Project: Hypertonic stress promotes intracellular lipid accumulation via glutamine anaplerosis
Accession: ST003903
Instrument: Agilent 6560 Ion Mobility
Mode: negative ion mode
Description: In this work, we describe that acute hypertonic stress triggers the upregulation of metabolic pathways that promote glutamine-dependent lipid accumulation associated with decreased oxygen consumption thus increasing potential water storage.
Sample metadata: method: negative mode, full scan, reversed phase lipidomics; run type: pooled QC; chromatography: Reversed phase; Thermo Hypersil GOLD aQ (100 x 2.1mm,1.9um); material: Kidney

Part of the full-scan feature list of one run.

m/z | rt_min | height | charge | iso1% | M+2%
489.2704 | 21.87 | 8.2e3 | - | - | -
403.1968 | 21.87 | 7.7e3 | - | - | -
409.0078 | 21.88 | 1.3e4 | - | - | -
200.9988 | 21.90 | 8.2e3 | - | - | -
451.0163 | 21.95 | 1.6e4 | - | - | -
299.0117 | 21.95 | 1.1e4 | - | - | -
212.9995 | 21.95 | 1.0e4 | - | - | -
229.0076 | 21.95 | 8.5e3 | - | - | -
304.9968 | 21.97 | 1.2e4 | - | - | -
230.9969 | 21.97 | 1.1e4 | - | - | -
266.9993 | 21.97 | 1.1e4 | - | - | -
265.0086 | 21.98 | 9.3e3 | - | - | -
337.0070 | 22.00 | 1.5e4 | - | - | -
185.0274 | 22.03 | 1.1e4 | - | - | -
273.0090 | 22.05 | 1.4e4 | - | - | -
201.1127 | 22.07 | 1.0e4 | - | - | -
313.2375 | 22.07 | 8.2e3 | - | - | -
325.1847 | 22.08 | 1.6e4 | - | - | -
250.9940 | 22.08 | 1.3e4 | - | - | -
369.0340 | 22.10 | 1.1e4 | - | - | -
111.0449 | 22.12 | 1.0e4 | - | - | -
271.0174 | 22.12 | 9.0e3 | - | - | -
270.9975 | 22.13 | 1.1e4 | - | - | -
212.9993 | 22.13 | 9.6e3 | - | - | -
221.0028 | 22.13 | 8.0e3 | - | - | -
357.1891 | 22.15 | 8.5e3 | - | - | -
199.0001 | 22.15 | 8.1e3 | - | - | -
493.0205 | 22.17 | 1.3e4 | - | - | -
219.0034 | 22.17 | 1.1e4 | - | - | -
387.0142 | 22.18 | 1.8e4 | - | - | -
303.0033 | 22.18 | 1.5e4 | - | - | -
285.0015 | 22.18 | 1.2e4 | - | - | -
267.0054 | 22.18 | 1.1e4 | - | - | -
255.0042 | 22.18 | 1.1e4 | - | - | -
232.9846 | 22.18 | 9.3e3 | - | - | -
264.9941 | 22.20 | 1.4e4 | - | - | -
254.9873 | 22.22 | 1.5e4 | - | - | -
292.9987 | 22.22 | 1.1e4 | - | - | -
286.9987 | 22.23 | 1.7e4 | - | - | -
206.9995 | 22.23 | 8.0e3 | - | - | -
263.0020 | 22.27 | 1.2e4 | - | - | -
305.0197 | 22.27 | 1.2e4 | - | - | -
238.9947 | 22.27 | 8.7e3 | - | - | -
260.9952 | 22.28 | 8.6e3 | - | - | -
154.9928 | 22.28 | 7.7e3 | - | - | -
185.0814 | 22.30 | 1.0e4 | - | - | -
170.9873 | 22.30 | 9.4e3 | - | - | -
503.0227 | 22.32 | 1.1e4 | - | - | -
267.0000 | 22.32 | 1.1e4 | - | - | -
279.0005 | 22.32 | 1.0e4 | - | - | -
393.0110 | 22.37 | 1.2e4 | - | - | -
214.9954 | 22.37 | 9.1e3 | - | - | -
239.0108 | 22.37 | 8.2e3 | - | - | -
127.0398 | 22.37 | 8.2e3 | - | - | -
305.0046 | 22.42 | 1.3e4 | - | - | -
575.0270 | 22.43 | 1.3e4 | - | - | -
325.0008 | 22.45 | 1.5e4 | - | - | -
207.0045 | 22.45 | 8.8e3 | - | - | -
641.0330 | 22.47 | 1.4e4 | - | - | -
282.9992 | 22.47 | 1.2e4 | - | - | -
283.0172 | 22.47 | 8.9e3 | - | - | -
253.0085 | 22.47 | 8.0e3 | - | - | -
421.1875 | 22.48 | 1.8e4 | - | - | -
244.9958 | 22.48 | 1.4e4 | - | - | -
1173.0773 | 22.48 | 7.9e3 | - | - | -
270.9984 | 22.50 | 1.1e4 | - | - | -
212.9971 | 22.50 | 9.8e3 | - | - | -
178.9944 | 22.52 | 8.1e3 | - | - | -
251.0024 | 22.53 | 1.1e4 | - | - | -
265.0090 | 22.53 | 9.1e3 | - | - | -
187.0969 | 22.53 | 7.6e3 | - | - | -
241.0070 | 22.55 | 1.5e4 | - | - | -
218.9961 | 22.55 | 9.9e3 | - | - | -
257.1385 | 22.55 | 9.5e3 | - | - | -
317.1596 | 22.55 | 9.4e3 | - | - | -
299.1491 | 22.55 | 8.2e3 | - | - | -
254.9875 | 22.58 | 1.5e4 | - | - | -
409.0108 | 22.58 | 1.1e4 | - | - | -
242.9886 | 22.60 | 1.2e4 | - | - | -
243.1230 | 22.60 | 8.3e3 | - | - | -
403.1961 | 22.60 | 7.8e3 | - | - | -
257.1749 | 22.65 | 8.8e3 | - | - | -
357.1897 | 22.65 | 8.3e3 | - | - | -
832.6050 | 22.68 | 8.6e3 | - | - | -
596.5253 | 22.70 | 2.4e4 | 1 | 47 | -
443.0168 | 22.70 | 8.9e3 | - | - | -
315.1439 | 22.71 | 7.8e3 | - | - | -
165.0185 | 22.73 | 1.0e4 | - | - | -
387.2010 | 22.73 | 8.1e3 | - | - | -
286.9958 | 22.76 | 1.1e4 | - | - | -
345.1550 | 22.76 | 8.6e3 | - | - | -
872.6358 | 22.80 | 2.1e4 | 1 | 56 | -
817.5775 | 22.80 | 1.4e4 | 1 | 35 | -
840.5735 | 22.80 | 7.9e3 | - | - | -
787.5312 | 22.81 | 1.0e4 | - | - | -
100.9333 | 22.81 | 9.1e3 | - | - | -
878.5123 | 22.81 | 7.6e3 | - | - | -
802.5592 | 22.83 | 1.7e4 | 1 | 49 | -
870.6211 | 22.83 | 1.5e4 | 1 | 57 | -
774.5471 | 22.83 | 1.0e4 | 1 | 60 | -
373.1857 | 22.83 | 8.9e3 | - | - | -
289.0062 | 22.83 | 7.7e3 | - | - | -
842.5896 | 22.85 | 2.2e4 | 1 | 56 | -
814.5584 | 22.85 | 1.6e4 | 1 | 49 | -
259.1179 | 22.86 | 1.6e4 | - | - | -
321.0053 | 22.86 | 7.8e3 | - | - | -
786.5276 | 22.88 | 2.2e4 | - | - | -
231.0869 | 22.93 | 2.3e4 | - | - | -
667.5118 | 22.93 | 1.1e4 | - | - | -
215.0921 | 22.95 | 1.5e4 | - | - | -
273.0973 | 22.95 | 8.1e3 | - | - | -
145.0502 | 22.98 | 1.4e4 | - | - | -
804.5734 | 22.98 | 1.4e4 | 1 | 49 | -
832.6043 | 22.98 | 9.5e3 | - | - | -
830.5891 | 22.98 | 7.9e3 | 1 | 50 | -
776.5443 | 23.08 | 9.1e3 | 1 | 51 | 20
146.9645 | 23.16 | 1.1e4 | - | - | -
304.9131 | 23.31 | 9.5e3 | - | - | -
184.9495 | 23.48 | 1.1e4 | 1 | 10 | -
210.9490 | 23.51 | 8.2e3 | 1 | 17 | -
136.9831 | 23.54 | 1.5e4 | - | - | -
206.9721 | 23.59 | 1.7e4 | - | - | -
187.0970 | 27.28 | 7.9e3 | - | - | -
180.9878 | 27.39 | 1.4e4 | 1 | 8 | -
244.9849 | 27.39 | 8.5e3 | - | - | -
244.9980 | 27.54 | 8.3e3 | - | - | -
276.9942 | 27.74 | 1.0e4 | - | - | -
204.9900 | 27.84 | 1.2e4 | - | - | -
244.9997 | 27.84 | 9.0e3 | - | - | -
201.1127 | 27.86 | 9.2e3 | - | - | -
421.1861 | 27.87 | 2.1e4 | 1 | 30 | 9
230.9862 | 27.91 | 7.7e3 | - | - | -
242.9904 | 27.92 | 7.8e3 | - | - | -
230.9898 | 27.99 | 1.2e4 | - | - | -
268.9998 | 28.07 | 9.9e3 | - | - | -
355.0166 | 28.14 | 1.2e4 | 1 | 19 | -
262.9946 | 28.22 | 1.1e4 | - | - | -
294.9971 | 28.32 | 8.7e3 | - | - | -
387.0173 | 28.36 | 9.7e3 | - | - | -
254.9901 | 28.42 | 8.9e3 | - | - | -
326.9987 | 28.45 | 9.5e3 | - | - | -
215.1283 | 28.47 | 1.5e4 | - | - | -
326.9951 | 28.47 | 1.1e4 | - | - | -
331.0047 | 28.50 | 7.6e3 | - | - | -
353.0104 | 28.50 | 7.6e3 | - | - | -
262.9974 | 28.55 | 1.0e4 | - | - | -
363.0102 | 28.55 | 8.5e3 | - | - | -
419.0138 | 28.59 | 8.3e3 | - | - | -
295.0000 | 28.60 | 8.4e3 | - | - | -
365.0115 | 28.60 | 8.4e3 | - | - | -
266.9873 | 28.64 | 8.4e3 | - | - | -
280.9979 | 28.65 | 9.1e3 | - | - | -
304.9976 | 28.65 | 8.3e3 | - | - | -
274.9961 | 28.67 | 1.1e4 | - | - | -
335.0019 | 28.69 | 8.2e3 | - | - | -
254.9864 | 28.74 | 9.1e3 | - | - | -
451.0207 | 28.82 | 8.3e3 | - | - | -
429.0192 | 28.84 | 7.8e3 | - | - | -
298.9998 | 28.92 | 8.3e3 | - | - | -
337.0005 | 28.97 | 8.8e3 | - | - | -
353.0056 | 28.99 | 9.0e3 | - | - | -
429.0127 | 28.99 | 7.9e3 | - | - | -
229.1437 | 29.04 | 1.7e4 | 1 | 22 | -
301.0029 | 29.04 | 9.8e3 | - | - | -
280.9940 | 29.04 | 9.5e3 | - | - | -
303.0048 | 29.04 | 7.8e3 | - | - | -
375.0016 | 29.05 | 8.7e3 | - | - | -
272.9960 | 29.05 | 7.8e3 | - | - | -
286.9966 | 29.07 | 1.2e4 | - | - | -
445.0131 | 29.07 | 8.3e3 | - | - | -
273.0143 | 29.07 | 7.7e3 | - | - | -
305.0032 | 29.12 | 9.2e3 | - | - | -
296.9994 | 29.13 | 8.4e3 | - | - | -
383.0103 | 29.15 | 1.2e4 | - | - | -
387.0095 | 29.22 | 9.4e3 | - | - | -
301.0000 | 29.22 | 9.3e3 | - | - | -
286.9988 | 29.22 | 8.7e3 | - | - | -
298.9943 | 29.23 | 8.4e3 | - | - | -
349.0062 | 29.23 | 8.3e3 | - | - | -
280.9953 | 29.25 | 9.8e3 | - | - | -
304.9982 | 29.25 | 8.5e3 | - | - | -
343.0022 | 29.25 | 8.1e3 | - | - | -
220.9848 | 29.25 | 7.8e3 | - | - | -
535.0221 | 29.25 | 7.6e3 | - | - | -
553.0171 | 29.30 | 8.6e3 | - | - | -
279.0009 | 29.30 | 7.7e3 | - | - | -
457.0146 | 29.30 | 7.6e3 | - | - | -
302.9996 | 29.32 | 8.0e3 | - | - | -
337.0010 | 29.35 | 1.1e4 | - | - | -
286.9940 | 29.35 | 9.8e3 | - | - | -
409.0046 | 29.38 | 1.0e4 | - | - | -
252.9906 | 29.40 | 8.3e3 | - | - | -
479.0211 | 29.42 | 9.4e3 | - | - | -
313.0010 | 29.42 | 8.3e3 | - | - | -
298.9980 | 29.43 | 8.6e3 | - | - | -
232.9845 | 29.45 | 7.6e3 | - | - | -
533.0223 | 29.47 | 1.1e4 | - | - | -
264.9933 | 29.47 | 9.9e3 | - | - | -
431.0112 | 29.47 | 9.9e3 | - | - | -
565.0256 | 29.48 | 1.0e4 | - | - | -
491.0172 | 29.48 | 8.5e3 | - | - | -
593.0294 | 29.50 | 8.7e3 | - | - | -
495.0192 | 29.52 | 9.9e3 | - | - | -
461.0185 | 29.55 | 8.9e3 | - | - | -
243.1595 | 29.57 | 2.2e4 | 1 | 15 | -
274.9919 | 29.57 | 9.1e3 | - | - | -
254.9868 | 29.62 | 7.8e3 | - | - | -
431.0010 | 29.63 | 1.1e4 | - | - | -
603.0285 | 29.75 | 8.6e3 | - | - | -
457.0113 | 29.80 | 9.0e3 | - | - | -
365.0038 | 29.82 | 9.0e3 | - | - | -
495.0175 | 29.85 | 1.0e4 | - | - | -
298.9939 | 29.85 | 8.5e3 | - | - | -
